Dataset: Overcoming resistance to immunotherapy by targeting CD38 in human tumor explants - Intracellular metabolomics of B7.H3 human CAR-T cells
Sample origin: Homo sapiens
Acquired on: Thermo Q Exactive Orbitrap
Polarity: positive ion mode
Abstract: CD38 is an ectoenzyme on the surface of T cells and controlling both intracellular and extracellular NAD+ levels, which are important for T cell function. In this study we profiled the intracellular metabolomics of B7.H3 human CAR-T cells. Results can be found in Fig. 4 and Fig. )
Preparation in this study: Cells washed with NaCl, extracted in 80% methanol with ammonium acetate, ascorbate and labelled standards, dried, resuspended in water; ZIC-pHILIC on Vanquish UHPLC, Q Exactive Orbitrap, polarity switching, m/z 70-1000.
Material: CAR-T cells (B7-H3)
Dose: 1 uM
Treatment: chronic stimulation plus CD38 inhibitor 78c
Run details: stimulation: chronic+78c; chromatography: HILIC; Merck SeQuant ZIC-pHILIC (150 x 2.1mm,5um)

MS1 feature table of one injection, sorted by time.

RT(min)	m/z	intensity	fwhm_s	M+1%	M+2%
2.20	216.124	5.4e5	10	-	-
2.20	249.087	5.3e5	14	-	-
2.20	145.072	5.0e5	7	-	-
2.20	189.064	4.8e5	16	-	-
2.20	222.156	4.8e5	16	-	-
2.20	260.103	4.7e5	17	-	-
2.20	258.170	4.6e5	6	-	-
2.20	335.098	4.3e5	6	-	-
2.20	237.160	4.2e5	13	-	-
2.20	361.151	4.1e5	23	-	-
2.20	194.081	4.1e5	9	-	-
2.20	227.128	3.8e5	23	-	-
2.20	246.088	3.8e5	13	-	-
2.20	274.151	3.6e5	14	-	-
2.20	291.145	3.5e5	8	-	-
2.20	234.088	3.5e5	20	-	-
2.20	404.157	3.3e5	6	-	-
2.20	292.093	3.3e5	31	-	-
2.20	264.098	3.2e5	23	-	-
2.20	320.207	3.2e5	5	-	-
2.20	236.167	3.1e5	7	-	-
2.20	210.077	3.1e5	8	-	-
2.20	154.087	3.0e5	39	-	-
2.20	191.082	2.9e5	30	-	-
2.20	225.160	2.9e5	10	-	-
2.20	200.129	2.9e5	5	-	-
2.20	225.124	2.8e5	67	-	-
2.20	235.108	2.8e5	5	-	-
2.20	199.002	2.8e5	8	-	-
2.20	231.171	2.7e5	21	-	-
2.20	253.082	2.6e5	5	-	-
2.20	277.130	2.6e5	31	-	-
2.20	211.145	2.4e5	16	-	-
2.22	310.104	2.1e6	17	-	-
2.22	225.087	1.9e6	12	-	-
2.22	279.098	1.7e6	37	-	-
2.22	200.146	1.1e6	10	-	-
2.22	269.113	9.4e5	23	-	-
2.22	310.213	7.4e5	8	-	-
2.22	341.098	6.9e5	18	-	-
